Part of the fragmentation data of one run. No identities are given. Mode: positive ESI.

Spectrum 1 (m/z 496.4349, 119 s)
88.114	187
104.108	167
184.074	999
283.173	51
313.272	76
478.327	346

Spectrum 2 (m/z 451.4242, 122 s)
100.113	349
317.292	48
335.295	214
352.321	999
415.356	99
433.367	108
451.423	889

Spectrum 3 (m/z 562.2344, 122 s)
83.087	23
100.113	474
502.257	21
527.409	24
545.417	51
562.236	999

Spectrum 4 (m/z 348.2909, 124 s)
88.111	113
98.984	244
100.110	30
113.059	161
174.992	183
176.985	146
187.105	38
252.993	98
254.994	30
261.130	26
263.165	34
265.127	58
265.167	32
306.183	56
313.216	37
313.268	90
331.004	641
331.180	54
331.248	38
331.265	38
348.290	999

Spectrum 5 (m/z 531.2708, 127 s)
119.086	305
133.065	69
235.149	18
237.159	23
261.112	15
263.128	27
279.127	23
307.117	28
341.302	14
342.307	37
348.318	16
397.196	63
411.178	28
471.288	51
472.291	187
495.339	32
495.398	24
496.359	17
497.332	13
513.315	32
514.365	18
531.274	999

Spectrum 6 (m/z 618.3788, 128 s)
88.114	167
100.114	25
531.265	24
559.165	61
618.378	999

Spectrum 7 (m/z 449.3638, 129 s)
59.063	71
100.118	11
151.073	14
177.131	15
322.236	20
329.230	36
366.121	16
366.156	22
371.328	11
389.196	17
389.337	33
391.116	11
395.328	25
395.340	17
403.366	48
405.308	17
413.343	124
431.253	18
431.337	63
431.356	81
431.378	20
449.359	999

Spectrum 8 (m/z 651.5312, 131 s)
59.063	51
184.073	999
185.077	196
591.394	65
607.397	60
651.526	594

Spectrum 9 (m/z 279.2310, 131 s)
98.977	999
121.028	51
149.023	942
158.996	454
159.033	621
173.051	62
201.046	646
205.086	111
219.019	44
219.056	195
219.093	155
279.227	381

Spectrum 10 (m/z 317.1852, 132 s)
59.063	26
118.091	18
136.919	93
191.091	39
193.060	24
196.905	24
196.920	71
234.089	17
234.119	35
240.092	18
245.227	18
250.224	27
256.968	18
268.239	37
271.202	28
281.239	66
281.256	28
282.251	76
299.180	39
300.123	39
300.259	69
317.184	999

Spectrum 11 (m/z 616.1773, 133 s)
335.223	5
337.236	15
338.240	11
498.146	12
557.161	109
616.177	999

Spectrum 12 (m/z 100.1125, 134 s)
55.057	999
83.088	754
100.114	725

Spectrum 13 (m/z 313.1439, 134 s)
91.055	605
149.022	979
205.087	302
281.258	80
295.195	999
313.146	530

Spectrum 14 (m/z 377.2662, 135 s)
59.061	10
177.120	10
256.965	216
257.114	9
295.167	10
295.194	143
316.977	30
317.021	38
317.185	76
319.192	29
335.189	24
336.219	41
377.266	999

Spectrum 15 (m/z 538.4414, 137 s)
100.114	40
104.109	90
195.135	40
233.200	59
251.200	304
279.228	98
280.232	64
282.162	80
387.315	47
441.372	40
457.402	108
467.391	114
471.308	111
475.400	110
485.405	180
487.282	194
497.260	75
503.408	909
520.413	55
521.419	890
530.378	451
538.439	999

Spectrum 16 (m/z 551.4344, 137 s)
59.063	301
100.115	86
101.115	100
104.107	68
125.000	59
184.072	999
185.072	367
295.197	517
447.175	84
506.355	120
506.379	90
507.368	329
515.440	211
533.389	92
533.460	138
534.412	123

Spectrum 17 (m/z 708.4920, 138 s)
184.073	147
648.303	46
650.440	999
708.483	228

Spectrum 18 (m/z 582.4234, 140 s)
184.073	102
506.361	72
524.371	999
582.425	140

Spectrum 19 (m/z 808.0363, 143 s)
487.280	205
546.353	999
547.352	41
808.034	279

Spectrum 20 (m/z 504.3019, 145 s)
341.306	81
443.255	115
461.264	592
504.305	999

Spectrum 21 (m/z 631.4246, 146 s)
327.228	546
448.312	45
487.283	304
546.354	999
572.307	58

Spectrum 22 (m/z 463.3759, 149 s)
165.089	41
403.215	508
427.360	178
445.375	39
463.377	999

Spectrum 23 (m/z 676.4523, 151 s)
184.073	198
616.176	594
676.455	999

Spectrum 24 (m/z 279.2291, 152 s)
88.114	116
98.977	999
149.024	615
158.997	583
159.033	649
173.053	45
201.046	504
205.086	65
219.018	43
219.052	253
219.090	211
279.228	277

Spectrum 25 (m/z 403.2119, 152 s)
81.073	12
88.116	34
111.085	19
129.017	75
139.001	58
157.014	22
185.081	47
213.080	33
217.033	26
236.928	7
243.130	14
259.156	60
273.096	37
320.192	40
321.209	116
329.158	24
343.202	25
361.224	68
403.216	999

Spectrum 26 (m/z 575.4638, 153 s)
277.214	20
291.226	22
389.345	35
403.358	90
407.331	23
417.375	37
425.341	36
443.362	35
461.362	118
515.342	45
521.432	40
539.447	65
557.456	465
575.466	999

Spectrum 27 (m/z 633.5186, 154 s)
59.062	151
353.199	20
355.213	39
534.363	7
597.429	7
615.452	16
616.164	10
616.186	12
616.498	9
631.487	7
633.519	999

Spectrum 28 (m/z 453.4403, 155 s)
83.088	72
88.112	69
89.062	91
100.114	515
101.112	58
133.088	55
239.150	181
240.157	68
336.327	124
337.308	74
341.025	91
342.005	67
342.023	231
349.208	65
354.334	402
358.049	102
393.254	86
400.340	87
418.344	117
435.382	160
436.372	986
453.438	999

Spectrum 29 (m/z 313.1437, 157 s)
91.056	721
149.023	999
205.089	404
222.906	56
227.188	47
239.070	49
272.051	42
272.123	42
277.288	42
295.204	54
295.303	181
296.223	65
313.146	445

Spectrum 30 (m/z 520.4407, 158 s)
81.072	48
184.073	108
223.170	49
239.160	105
240.164	130
251.194	120
279.230	96
355.271	68
443.385	87
467.392	161
475.320	138
485.393	133
485.412	48
502.323	62
503.309	87
503.406	999

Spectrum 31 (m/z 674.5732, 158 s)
83.087	7
100.113	143
184.072	46
279.234	15
323.186	10
433.187	6
489.258	6
527.288	7
545.310	14
557.448	10
557.463	13
575.478	6
614.180	18
614.425	34
616.158	10
657.444	7
674.568	999

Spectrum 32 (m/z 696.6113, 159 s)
59.064	22
83.086	6
100.113	145
279.240	8
281.246	23
317.267	13
380.343	9
513.349	14
579.502	37
581.542	32
597.511	25
636.394	38
636.451	96
636.524	11
637.329	8
694.390	6
696.610	999

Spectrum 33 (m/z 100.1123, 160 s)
53.043	40
55.058	999
83.088	847
100.115	781

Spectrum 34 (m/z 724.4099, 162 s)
88.113	104
88.121	55
541.384	103
661.447	284
663.457	19
664.467	76
665.360	57
724.415	999

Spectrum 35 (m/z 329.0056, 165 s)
88.115	43
98.986	964
174.991	497
176.987	268
183.069	103
224.960	61
251.001	231
252.987	89
253.003	268
270.131	84
312.315	54
329.005	999

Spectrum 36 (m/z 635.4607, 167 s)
59.063	20
337.203	9
353.197	12
355.215	109
491.334	5
562.401	6
599.413	11
633.441	7
635.460	999

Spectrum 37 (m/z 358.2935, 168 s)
87.045	93
88.114	26
91.056	20
165.078	22
212.236	31
247.044	21
256.961	35
272.256	29
298.274	131
341.094	469
341.302	35
358.295	999

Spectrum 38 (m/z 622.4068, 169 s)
100.111	21
125.003	12
184.073	194
340.244	10
341.259	10
559.469	39
562.313	8
577.480	9
605.487	8
622.406	999

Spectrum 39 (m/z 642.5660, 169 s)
133.085	10
177.109	7
179.140	7
245.227	30
263.235	55
281.249	151
299.257	36
299.269	15
317.268	108
361.227	14
362.230	14
522.377	24
560.370	12
579.504	16
582.364	10
597.505	13
625.486	60
640.480	11
642.561	999

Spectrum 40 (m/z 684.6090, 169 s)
88.078	48
88.114	208
184.071	9
281.246	56
294.214	17
317.269	27
621.455	10
624.350	38
684.608	999

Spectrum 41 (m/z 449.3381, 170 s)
59.063	999
100.114	62
337.227	59
350.343	65
353.194	40
362.178	49
366.231	82
389.028	53
403.349	86
413.333	74
414.353	44
431.345	153
431.375	123
432.205	45

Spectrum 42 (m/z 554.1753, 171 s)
207.032	110
223.063	287
266.999	211
281.051	239
297.083	64
355.070	759
371.102	999
519.138	53
537.148	116
554.176	284

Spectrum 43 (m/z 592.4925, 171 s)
279.231	80
403.355	105
461.362	40
475.379	44
521.435	75
539.448	133
557.456	868
575.465	999
592.486	580

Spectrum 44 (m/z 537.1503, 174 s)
207.031	83
223.064	150
266.996	304
281.054	222
355.071	884
371.102	999
417.226	82
445.105	44
537.152	107

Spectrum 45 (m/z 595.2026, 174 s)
59.063	300
405.367	16
541.456	13
542.455	16
542.474	19
559.467	31
560.475	111
577.482	67
578.477	86
595.200	999

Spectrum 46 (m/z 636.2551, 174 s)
83.087	15
100.113	274
184.071	17
446.960	16
463.002	20
525.015	47
541.044	31
636.252	999

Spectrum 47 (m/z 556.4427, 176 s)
207.033	82
209.029	65
223.063	215
224.063	75
225.061	136
267.000	131
267.998	62
268.996	145
281.052	132
282.053	56
283.051	178
355.070	248
356.070	184
357.069	710
371.102	366
372.101	270
373.100	999
521.141	79
539.148	166
556.438	110

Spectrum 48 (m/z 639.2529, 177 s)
83.086	8
100.112	186
101.116	39
102.126	22
324.180	12
359.206	21
528.036	26
544.018	7
544.060	43
579.090	12
604.090	12
637.194	16
639.252	999

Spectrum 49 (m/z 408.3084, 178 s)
81.020	92
94.026	63
149.022	475
150.085	53
164.104	41
167.034	80
178.118	34
192.135	41
206.152	84
220.167	53
221.174	484
222.181	45
248.158	35
249.169	31
250.177	736
266.172	300
279.164	70
362.305	187
391.282	302
391.346	36
406.295	188
408.308	999

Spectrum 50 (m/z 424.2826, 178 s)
88.109	14
89.058	16
96.993	33
100.113	31
133.089	69
180.070	39
237.150	294
239.149	264
265.141	13
266.153	125
308.266	36
323.222	37
325.281	88
337.244	15
389.312	16
407.226	50
407.270	58
407.338	180
407.366	25
422.250	25
422.275	25
424.282	999

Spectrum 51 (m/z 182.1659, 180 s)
59.062	50
84.086	74
99.094	209
101.110	16
122.124	71
123.084	18
123.094	125
124.108	90
164.119	41
182.164	999

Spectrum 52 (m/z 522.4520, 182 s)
88.116	51
100.112	42
132.138	44
184.073	118
357.275	43
371.297	49
469.404	457
487.411	322
504.340	63
505.423	999

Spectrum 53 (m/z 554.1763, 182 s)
207.032	76
223.063	215
266.997	159
281.050	201
297.081	51
355.068	676
371.100	999
519.132	46
537.148	90
554.174	272

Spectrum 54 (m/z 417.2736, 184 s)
59.065	16
88.111	28
109.066	12
135.118	13
151.070	18
153.076	9
190.939	5
262.148	12
293.165	19
299.163	25
316.159	26
335.126	44
381.291	11
399.275	15
399.324	22
399.365	29
417.275	999

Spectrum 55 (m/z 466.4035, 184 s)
88.113	32
89.060	48
133.084	78
239.148	48
294.315	33
343.015	36
359.050	69
379.244	39
403.364	40
406.236	54
413.337	44
431.250	30
431.350	135
431.380	42
448.330	36
449.383	733
466.408	999

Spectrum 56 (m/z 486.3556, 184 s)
88.114	240
100.112	138
101.111	48
294.232	15
309.205	30
323.229	15
343.187	21
366.278	16
368.287	16
399.249	48
403.161	34
419.353	29
426.074	24
426.343	47
427.252	41
441.382	12
451.383	72
466.255	18
468.377	12
469.346	12
469.364	25
486.359	999

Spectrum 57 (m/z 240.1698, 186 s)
84.079	44
85.041	424
127.087	999
139.084	63
153.102	54
180.980	83
181.098	44
195.121	98
198.091	116
198.121	98
198.158	53
223.116	166
223.167	48
240.168	318

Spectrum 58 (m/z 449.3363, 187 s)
59.062	212
104.992	78
315.221	69
367.282	999
389.261	280

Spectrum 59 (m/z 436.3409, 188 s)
149.022	453
167.035	101
261.147	37
279.159	90
335.217	33
353.191	51
367.276	61
391.282	501
418.343	56
419.321	91
419.358	36
436.346	999

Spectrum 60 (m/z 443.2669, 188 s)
309.211	510
323.225	999
383.247	216

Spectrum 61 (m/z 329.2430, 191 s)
57.071	10
62.062	18
98.985	90
174.993	43
176.988	36
250.997	18
252.999	48
270.145	10
311.325	5
312.301	34
329.243	999

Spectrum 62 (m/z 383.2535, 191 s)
323.225	999
383.254	838

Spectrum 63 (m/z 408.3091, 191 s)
81.019	139
94.026	52
149.023	418
150.088	56
164.103	69
167.033	64
178.120	86
192.135	72
206.150	108
220.168	117
221.175	826
222.182	53
248.162	67
249.171	58
249.207	48
250.177	999
266.172	302
278.207	53
294.165	58
362.302	267
391.285	250
408.308	794

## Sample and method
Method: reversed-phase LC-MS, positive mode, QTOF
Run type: pooled QC
Title: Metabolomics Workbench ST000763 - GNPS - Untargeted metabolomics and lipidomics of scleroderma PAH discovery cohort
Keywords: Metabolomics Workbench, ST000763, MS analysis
